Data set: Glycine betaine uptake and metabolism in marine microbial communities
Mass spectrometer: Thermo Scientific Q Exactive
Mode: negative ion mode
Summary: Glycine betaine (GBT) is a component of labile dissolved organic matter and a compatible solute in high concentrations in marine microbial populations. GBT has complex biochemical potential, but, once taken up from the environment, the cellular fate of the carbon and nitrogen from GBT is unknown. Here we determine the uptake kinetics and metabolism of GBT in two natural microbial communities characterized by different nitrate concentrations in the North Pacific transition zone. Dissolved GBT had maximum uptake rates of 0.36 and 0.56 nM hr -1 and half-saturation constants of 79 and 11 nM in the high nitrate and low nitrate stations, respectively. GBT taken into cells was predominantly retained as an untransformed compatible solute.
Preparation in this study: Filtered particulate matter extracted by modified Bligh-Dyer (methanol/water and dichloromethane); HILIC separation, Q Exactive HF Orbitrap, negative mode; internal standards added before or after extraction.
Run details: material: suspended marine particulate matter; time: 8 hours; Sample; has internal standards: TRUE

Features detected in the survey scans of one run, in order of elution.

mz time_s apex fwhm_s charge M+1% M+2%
99.019 5 9.8e5 4 - - -
82.953 5 9.7e5 4 - - -
72.992 5 7.7e5 5 - - -
96.008 5 7.7e5 5 - - -
117.018 5 7.2e5 23 - - -
84.019 5 7.1e5 8 - - -
140.045 5 7.0e5 6 - - -
114.018 5 6.1e5 4 - - -
87.007 5 4.8e5 12 - - -
88.987 5 4.7e5 6 - - -
74.023 5 4.5e5 4 - - -
112.039 5 3.3e5 6 - - -
71.013 5 3.3e5 5 - - -
143.035 5 3.2e5 12 - - -
169.051 5 2.8e5 11 - - -
100.003 5 2.7e5 31 - - -
93.019 5 1.2e5 5 - - -
162.892 7 6.7e5 4 - - -
88.003 7 4.9e5 8 - - -
96.968 7 4.6e5 6 - - -
63.991 7 1.5e5 4 - - -
239.105 8 2.3e5 8 - - -
227.201 8 2.3e5 11 - - -
98.966 8 1.5e5 5 - - -
87.019 9 2.5e5 15 - - -
146.965 9 1.5e5 11 - - -
112.985 9 9.2e4 9 - - -
311.169 10 1.7e5 7 - - -
60.967 11 8.5e5 10 - - -
112.998 11 5.0e5 30 - - -
123.066 11 3.4e5 5 - - -
89.023 11 1.1e5 11 - - -
336.327 12 1.2e5 8 - - -
73.016 13 2.0e5 13 - - -
92.049 14 1.3e5 8 - - -
227.942 15 2.1e5 10 - - -
61.003 16 2.3e5 14 - - -
101.034 16 1.3e5 21 - - -
61.017 17 3.4e5 11 - - -
100.039 18 4.9e5 52 - - -
185.082 19 4.0e5 10 - - -
213.089 19 3.3e5 15 - - -
188.093 19 2.5e5 27 - - -
211.073 19 2.1e5 5 - - -
158.007 20 5.7e5 120 - - -
141.000 20 2.7e5 9 - - -
210.059 20 6.9e5 13 - - -
91.021 20 4.8e5 61 - - -
227.934 20 2.3e5 9 - - -
138.019 20 1.7e5 85 - - -
95.979 20 1.5e5 11 - - -
194.905 21 7.5e5 50 - - -
195.905 22 1.2e5 16 - - -
124.050 23 9.9e5 4 - - -
134.071 23 8.4e5 8 - - -
175.062 23 8.3e5 13 - - -
173.082 23 7.6e5 15 - - -
162.077 23 7.5e5 5 - - -
96.055 23 7.1e5 8 - - -
116.024 23 6.9e5 20 - - -
138.066 23 6.8e5 5 - - -
108.019 23 6.5e5 6 - - -
225.089 23 5.6e5 18 - - -
135.066 23 5.4e5 16 - - -
73.028 23 4.9e5 38 - - -
187.062 23 4.8e5 7 - - -
119.060 23 4.7e5 22 - - -
200.093 23 4.4e5 38 - - -
210.078 23 4.3e5 13 - - -
135.030 23 3.0e5 11 - - -
228.088 23 2.9e5 12 - - -
123.019 23 2.1e5 13 - - -
84.019 23 2.0e5 11 - - -
110.023 23 1.6e5 7 - - -
138.909 24 2.3e5 19 - - -
178.902 24 2.0e5 18 - - -
72.008 25 4.5e5 39 - - -
89.013 26 5.0e5 20 - - -
61.027 26 3.3e5 36 - - -
157.015 27 7.2e5 307 - - -
63.999 27 1.4e5 6 - - -
164.034 28 1.8e5 32 - - -
82.960 28 1.3e5 4 - - -
61.016 29 9.5e5 9 - - -
71.013 29 1.5e5 15 - - -
80.915 29 1.1e5 9 - - -
61.017 30 6.6e5 5 - - -
128.034 30 1.8e5 41 - - -
311.169 30 1.7e5 28 - - -
325.184 30 1.5e5 11 - - -
159.067 31 8.9e5 10 - - -
122.966 31 1.2e5 22 - - -
148.051 32 7.9e5 15 - - -
88.039 32 1.0e5 8 - - -
111.055 33 6.2e5 8 - - -
177.077 33 5.5e5 15 - - -
67.029 33 3.5e5 10 - - -
104.024 33 2.7e5 11 - - -
160.062 33 2.3e5 11 - - -
79.029 33 1.6e5 11 - - -
117.044 33 1.4e5 13 - - -
120.019 33 1.2e5 6 - - -
227.921 35 1.9e5 8 - - -
244.875 35 7.6e4 9 - - -
76.987 36 3.3e5 8 - - -
74.023 36 2.3e5 14 - - -
128.009 36 1.2e5 11 - - -
60.978 37 2.0e5 24 - - -
147.030 37 1.3e5 10 - - -
178.902 37 1.1e5 11 - - -
164.046 37 1.0e5 11 - - -
60.869 38 5.4e5 8 - - -
325.184 39 1.3e5 14 - - -
163.062 39 9.0e5 13 - - -
134.035 39 7.6e5 4 - - -
150.066 39 7.2e5 9 - - -
162.066 39 5.4e5 9 - - -
175.062 39 4.4e5 14 - - -
213.089 39 3.3e5 29 - - -
125.034 39 2.4e5 15 - - -
152.045 39 2.2e5 7 - - -
113.034 39 2.0e5 13 - - -
227.918 39 2.0e5 8 - - -
98.035 39 1.5e5 4 - - -
184.062 40 2.0e5 11 - - -
146.024 40 9.8e4 6 - - -
137.035 42 1.7e5 14 - - -
102.055 42 1.4e5 13 - - -
61.017 43 7.6e5 4 - - -
60.967 44 3.5e5 4 - - -
239.140 44 1.2e5 10 - - -
115.003 45 1.5e5 21 - - -
61.037 46 1.9e5 10 - - -
227.911 48 2.0e5 7 - - -
121.051 49 8.7e5 7 - - -
130.040 49 7.9e5 7 - - -
157.051 49 7.4e5 5 - - -
66.008 49 7.3e5 7 - - -
159.067 49 7.0e5 5 - - -
171.067 49 6.7e5 7 - - -
186.078 49 6.0e5 6 - - -
118.040 49 5.8e5 6 - - -
131.035 49 5.4e5 7 - - -
162.066 49 4.0e5 5 - - -
162.078 49 3.7e5 5 - - -
134.071 49 3.2e5 5 - - -
200.093 49 2.2e5 6 - - -
174.078 49 2.1e5 7 - - -
190.073 49 2.0e5 7 - - -
133.059 49 1.9e5 6 - - -
203.093 49 1.4e5 6 - - -
188.093 49 1.2e5 8 - - -
136.050 50 9.1e5 5 - - -
148.051 50 8.4e5 5 - - -
163.062 50 8.1e5 6 - - -
150.066 50 8.1e5 5 - - -
133.051 50 7.9e5 7 - - -
82.029 50 7.3e5 5 - - -
123.055 50 7.1e5 7 - - -
111.055 50 7.1e5 5 - - -
134.035 50 6.8e5 5 - - -
147.067 50 6.6e5 6 - - -
122.035 50 5.9e5 5 - - -
110.035 50 5.9e5 5 - - -
124.050 50 5.5e5 6 - - -
138.066 50 5.5e5 4 - - -
177.077 50 5.4e5 7 - - -
95.024 50 5.4e5 6 - - -
65.997 50 5.1e5 5 - - -
99.019 50 4.7e5 5 - - -
123.066 50 4.5e5 7 - - -
108.019 50 4.4e5 6 - - -
97.039 50 4.4e5 4 - - -
146.071 50 4.2e5 6 - - -
67.029 50 4.0e5 9 - - -
98.035 50 1.7e5 7 - - -
94.028 50 1.5e5 5 - - -
204.088 50 1.5e5 5 - - -
311.169 50 1.4e5 8 - - -
72.992 50 1.3e5 4 - - -
60.869 51 5.9e5 7 - - -
136.891 51 1.4e5 11 - - -
100.003 52 1.8e5 11 - - -
80.010 52 1.6e5 31 - - -
61.005 53 2.4e5 48 - - -
227.908 53 2.2e5 10 - - -
61.002 54 4.9e5 16 - - -
60.947 54 4.4e5 11 - - -
61.036 54 3.8e5 7 - - -
60.974 55 1.7e5 23 - - -
336.327 57 1.4e5 15 - - -
178.902 57 1.3e5 11 - - -
60.869 58 6.6e5 6 - - -
61.027 58 2.7e5 22 - - -
96.969 58 1.4e5 9 - - -
131.035 59 9.1e5 9 - - -
150.066 59 7.1e5 8 - - -
146.071 59 4.2e5 9 - - -
204.088 59 2.0e5 8 - - -
89.013 59 1.8e5 8 - - -
